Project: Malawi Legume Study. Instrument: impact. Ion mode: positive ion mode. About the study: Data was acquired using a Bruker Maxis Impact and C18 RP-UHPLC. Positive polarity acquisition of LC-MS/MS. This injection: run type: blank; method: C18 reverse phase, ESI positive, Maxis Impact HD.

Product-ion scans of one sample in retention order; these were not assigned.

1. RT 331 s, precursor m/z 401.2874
++++ [> 50 %]: 401.285
++ [4–15 %]: 86.099 152.893 167.000 198.959 201.966 223.047 231.998 238.029 239.169 262.072 268.997 269.063 271.078 280.954 284.046 287.084 300.898 307.085 336.912 340.114 340.890 350.855 353.238 372.010 375.243 378.011 381.114 381.966 382.245 389.077 389.773 399.320
+ [≤ 4 %]: 195.010 239.025 354.200

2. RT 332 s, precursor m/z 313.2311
++++ [> 50 %]: 149.061
+++ [15–50 %]: 105.034 311.272
++ [4–15 %]: 85.028 125.027 150.058 176.975 207.007 210.904 213.019 214.936 237.873 272.151 273.004 279.227 280.259 308.901 311.132

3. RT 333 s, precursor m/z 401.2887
++++ [> 50 %]: 401.288
++ [4–15 %]: 115.957 132.974 133.973 140.998 153.017 165.104 168.074 177.021 183.106 185.974 197.007 231.179 253.944 256.163 270.935 273.959 298.898 299.194 299.910 312.060 332.996 339.075 342.253 346.982 366.963 399.105 399.134 399.187 399.295 399.330
+ [≤ 4 %]: 123.080 222.912 240.104 345.125 355.154

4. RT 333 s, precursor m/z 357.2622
++++ [> 50 %]: 357.265
+++ [15–50 %]: 355.283
++ [4–15 %]: 90.980 98.984 129.036 163.073 191.143 207.022 247.156 263.980 272.904 290.866 304.758 309.078 323.026 355.036

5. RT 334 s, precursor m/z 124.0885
++++ [> 50 %]: 124.088
+ [≤ 4 %]: 95.084 102.968 122.097

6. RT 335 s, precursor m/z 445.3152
++++ [> 50 %]: 445.318
++ [4–15 %]: 169.030 190.946 218.868 256.821 261.054 264.991 277.087 285.935 313.889 325.966 327.125 338.022 358.144 364.133 368.039 389.219 403.107 403.232 413.173 416.078 423.050 437.139 441.021 443.230

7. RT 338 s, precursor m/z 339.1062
++++ [> 50 %]: 337.105
+ [≤ 4 %]: 128.980 132.902 134.072 140.998 145.106 158.996 167.091 176.025 205.786 228.249 229.984 239.128 243.035 264.007 278.971 295.958 320.224 336.167 337.040

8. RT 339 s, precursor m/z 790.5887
++++ [> 50 %]: 184.074 199.082 387.033 429.851 790.589
+++ [15–50 %]: 104.046 129.094 140.067 159.009 168.033 183.019 220.008 232.937 237.100 257.131 271.108 299.182 354.810 377.049 385.078 405.226 472.008 481.245 484.951 522.837 536.438 563.061 702.326 703.765 705.013 724.877 729.939 747.077 759.243 773.594 774.568

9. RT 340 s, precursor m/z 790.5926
++++ [> 50 %]: 790.595
+++ [15–50 %]: 117.092 175.142 177.015 182.033 184.076 185.082 233.156 316.075 326.940 454.684 463.212 480.431 492.887 626.680 630.114 643.024 644.013 665.006 687.096 690.845 704.940 730.456 743.698 744.850 751.046 786.622 788.655
++ [4–15 %]: 407.292 521.263 602.373 672.113 689.011 689.309 725.013 770.042

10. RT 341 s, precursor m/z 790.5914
++++ [> 50 %]: 175.135 233.175 790.589
+++ [15–50 %]: 99.082 117.097 153.089 165.020 168.034 183.043 184.071 286.071 291.214 312.174 389.249 392.904 393.973 407.303 463.225 464.113 469.004 475.261 482.969 484.992 496.905 504.882 537.006 562.985 653.365 657.994 673.965 713.931 738.868 743.354 773.414 773.566 787.668

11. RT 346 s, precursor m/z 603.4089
++++ [> 50 %]: 603.412
+++ [15–50 %]: 341.300
++ [4–15 %]: 98.987 100.992 109.031 113.135 136.926 144.077 172.949 181.057 212.906 218.976 235.134 269.004 274.092 281.097 313.029 316.036 337.097 393.017 403.052 407.179 422.271 445.048 467.108 471.125 488.901 489.251 537.858 546.981 561.356 568.188 583.309 588.978 601.232

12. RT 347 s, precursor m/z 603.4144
++++ [> 50 %]: 341.306 603.408
+++ [15–50 %]: 342.308
++ [4–15 %]: 124.121 155.060 201.043 237.024 242.053 250.936 300.847 333.950 335.077 337.094 338.109 341.242 344.679 345.236 401.099 409.847 411.239 421.303 492.595 507.178 520.047 522.865 545.222 557.161 561.059 566.304 572.021 583.322 584.321 585.286 592.064 597.764 600.193

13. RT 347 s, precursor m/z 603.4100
++++ [> 50 %]: 603.409
+++ [15–50 %]: 341.301 342.310
++ [4–15 %]: 89.062 117.081 181.998 184.076 246.123 262.164 280.039 335.056 339.155 343.310 352.937 374.913 427.203 437.182 446.299 447.724 475.229 479.195 498.777 500.803 509.281 512.200 553.996 554.725 568.784 578.235 583.307 583.342 594.074 600.468
+ [≤ 4 %]: 264.984 282.847 431.117

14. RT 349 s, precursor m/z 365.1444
++++ [> 50 %]: 130.886 163.110 201.095 217.998 219.023 235.954 237.119 261.057 335.197 343.106 363.140
+++ [15–50 %]: 115.074 165.992 168.112 241.009 243.032 329.278 340.026 348.071

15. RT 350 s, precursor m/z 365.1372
++++ [> 50 %]: 365.132
++ [4–15 %]: 82.945 99.055 99.986 157.105 266.933 282.091 287.161 289.292 303.109 307.251 315.068 331.129 336.033 337.109 344.210 354.737 356.014

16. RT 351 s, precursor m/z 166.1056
++++ [> 50 %]: 124.088
++ [4–15 %]: 81.069 82.027 97.066 102.969 125.073 125.090 144.001 149.083 150.066 151.014 162.008

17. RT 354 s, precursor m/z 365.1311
++++ [> 50 %]: 111.091 118.998 136.062 167.089 218.925 226.957 236.105 266.047 291.187 300.924 305.245 324.104 328.295 336.718 340.180
+++ [15–50 %]: 167.068 289.057 328.270 361.109

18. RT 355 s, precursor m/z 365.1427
++++ [> 50 %]: 82.934 89.059 97.064 125.018 220.895 278.102 337.240
+++ [15–50 %]: 118.904 237.112 254.943 257.038 275.954 282.131 282.232 285.910 302.799 311.924 342.242 344.106 347.018 349.302 363.167

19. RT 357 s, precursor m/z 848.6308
++++ [> 50 %]: 848.640
+++ [15–50 %]: 121.103 175.132 197.018 204.081 211.132 219.020 231.097 264.269 314.885 358.009 386.936 394.817 407.308 444.921 527.028 549.082 562.943 575.481 629.122 644.023 677.044 677.690 679.264 679.689 690.324 693.963 764.010 766.020 790.948 803.022 821.514 838.070 845.226 845.559

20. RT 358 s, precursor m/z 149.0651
++++ [> 50 %]: 149.061
++ [4–15 %]: 77.041 83.072 86.957 105.036 107.086 130.093 133.064

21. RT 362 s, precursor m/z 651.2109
++++ [> 50 %]: 337.106
++ [4–15 %]: 137.007 197.014 198.085 203.121 241.067 256.164 281.013 282.046 317.012 337.053 338.106 367.204 407.208 475.985 486.326 488.837 504.847 508.522 511.485 525.742 531.327 548.189 549.805 593.041 607.074 614.085 632.314

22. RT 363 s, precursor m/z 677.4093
++++ [> 50 %]: 677.415
++ [4–15 %]: 123.042 151.102 159.099 168.998 177.122 221.010 227.124 252.036 337.097 344.031 364.787 365.142 375.861 375.913 378.916 379.919 385.236 394.341 397.156 401.284 421.760 495.378 509.929 536.160 538.509 539.516 559.937 583.305 584.305 586.401 593.919 605.217 631.435 639.271 674.417

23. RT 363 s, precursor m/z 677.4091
++++ [> 50 %]: 677.407
+++ [15–50 %]: 337.110 538.520
++ [4–15 %]: 149.132 173.063 247.013 250.963 256.005 259.983 282.056 283.181 294.147 347.016 349.174 365.126 369.301 379.280 404.871 417.087 431.871 475.205 477.996 487.333 491.855 515.937 517.113 530.280 533.996 537.518 539.516 571.362 586.143 612.003 615.307 632.394 675.486

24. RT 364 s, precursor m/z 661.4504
++++ [> 50 %]: 661.452
+++ [15–50 %]: 124.083
++ [4–15 %]: 87.046 102.070 139.052 151.082 155.106 163.036 164.039 175.097 176.139 195.011 247.121 253.155 280.841 286.079 308.025 329.982 337.106 338.117 339.888 435.922 460.966 471.892 475.841 476.262 500.192 501.188 509.455 518.408 546.741 554.918 622.410 626.824 652.075

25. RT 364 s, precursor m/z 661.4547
++++ [> 50 %]: 661.451
++ [4–15 %]: 84.089 158.998 165.017 169.027 204.882 216.168 233.946 259.182 263.284 279.049 306.900 325.950 389.106 466.993 475.214 492.914 512.210 524.505 526.283 532.859 551.104 584.784 603.422 618.598 619.346 622.059 641.505
+ [≤ 4 %]: 400.888 537.086

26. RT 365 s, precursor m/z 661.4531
++++ [> 50 %]: 661.453
++ [4–15 %]: 83.022 119.990 147.064 177.113 184.072 206.021 236.046 248.989 337.107 338.114 349.281 365.139 379.064 382.906 401.314 475.232 477.297 521.460 523.469 524.485 545.543 619.398 621.296 627.297 629.384 631.989 642.064 642.185 658.129 659.448 659.525

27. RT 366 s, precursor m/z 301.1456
++++ [> 50 %]: 301.144
++ [4–15 %]: 122.084 123.077 124.119 128.063 186.922 203.177 216.102 231.922 241.227 242.297 245.217 257.101 257.148 264.237 265.144 289.140 292.148 298.914 299.139

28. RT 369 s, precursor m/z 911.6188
++++ [> 50 %]: 159.994 169.015 190.016 195.125 284.885 301.152 360.262 408.048 417.969 648.919 658.329 694.927 712.902 865.218 867.186 885.095 890.693 897.145 907.688 908.689
+++ [15–50 %]: 140.959 213.158 259.247 445.243 493.237 605.819 625.225 640.943 654.209 719.986 737.957 783.839 838.048 849.969 868.981 871.068

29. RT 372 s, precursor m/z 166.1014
++++ [> 50 %]: 124.087
+++ [15–50 %]: 84.961
++ [4–15 %]: 86.051 125.987 163.070

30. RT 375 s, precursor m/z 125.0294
++++ [> 50 %]: 84.043 84.959 102.972
+++ [15–50 %]: 108.045 123.100 125.032

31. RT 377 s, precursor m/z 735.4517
++++ [> 50 %]: 735.451
++ [4–15 %]: 84.962 104.110 168.073 176.946 184.076 217.179 235.165 246.187 279.180 299.258 321.163 356.189 363.255 447.307 466.186 483.025 509.042 515.304 548.827 558.874 593.939 621.533 630.154 635.083 641.096 645.455 685.009 689.435 690.458 691.447 692.993 714.053 716.029 731.502 732.636

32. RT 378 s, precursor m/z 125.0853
++++ [> 50 %]: 125.085
+++ [15–50 %]: 84.045
++ [4–15 %]: 84.959

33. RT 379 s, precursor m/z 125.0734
++++ [> 50 %]: 125.072
+++ [15–50 %]: 84.056 84.078 102.974
++ [4–15 %]: 83.056 83.875 84.041 84.960

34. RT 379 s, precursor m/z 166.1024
++++ [> 50 %]: 124.088 166.099
++ [4–15 %]: 84.961 108.065 125.088 137.078 149.064

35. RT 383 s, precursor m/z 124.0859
++++ [> 50 %]: 124.088
++ [4–15 %]: 83.067
+ [≤ 4 %]: 116.974

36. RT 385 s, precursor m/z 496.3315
++++ [> 50 %]: 496.334
++ [4–15 %]: 81.033 90.064 104.104 106.048 117.088 124.075 124.998 133.091 155.018 157.116 173.020 177.092 186.126 187.096 207.127 216.145 252.979 273.190 279.176 313.278 322.358 323.718 353.310 370.181 385.871 393.184 393.233 430.238 457.076 472.231 482.065 493.806
+ [≤ 4 %]: 221.147 360.746 452.044

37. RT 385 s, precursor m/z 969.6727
++++ [> 50 %]: 969.673
++ [4–15 %]: 140.044 140.071 163.978 184.075 229.975 264.260 286.146 319.074 320.982 322.122 329.839 437.211 457.874 476.031 490.761 515.269 536.262 545.361 563.376 604.030 655.358 695.629 713.030 733.135 758.159 759.935 772.684 805.257 807.312 809.800 813.983 831.803 928.986 959.943 965.708

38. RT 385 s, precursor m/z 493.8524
++++ [> 50 %]: 157.102 170.094 175.134 215.141 215.165 243.092 244.165 313.276 353.303 382.947 409.943 428.870 446.744
+++ [15–50 %]: 80.933 80.945 107.042 124.026 197.010 198.899 217.099 231.089 231.135 233.828 262.925 267.959 268.021 271.149 273.924 311.224 331.187 437.006 451.994 453.321 489.305

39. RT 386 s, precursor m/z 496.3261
++++ [> 50 %]: 81.031 84.088 99.083 117.072 118.093 154.963 155.015 175.132 229.212 233.032 301.138 313.196 313.278 324.906 331.221 357.189 361.958 372.190 372.942 383.186 389.234 395.233 429.712 493.310 494.301 494.816
+++ [15–50 %]: 171.043 198.121 236.080 314.819 322.286 336.217 355.312 475.274 480.257

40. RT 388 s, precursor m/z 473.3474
++++ [> 50 %]: 473.343
++ [4–15 %]: 117.091 131.071 137.880 139.002 155.019 164.916 175.136 194.938 195.004 207.103 229.983 251.049 254.145 255.979 261.174 274.869 283.939 287.193 307.113 337.099 385.141 416.367 431.039 435.048 454.297 456.029 471.277
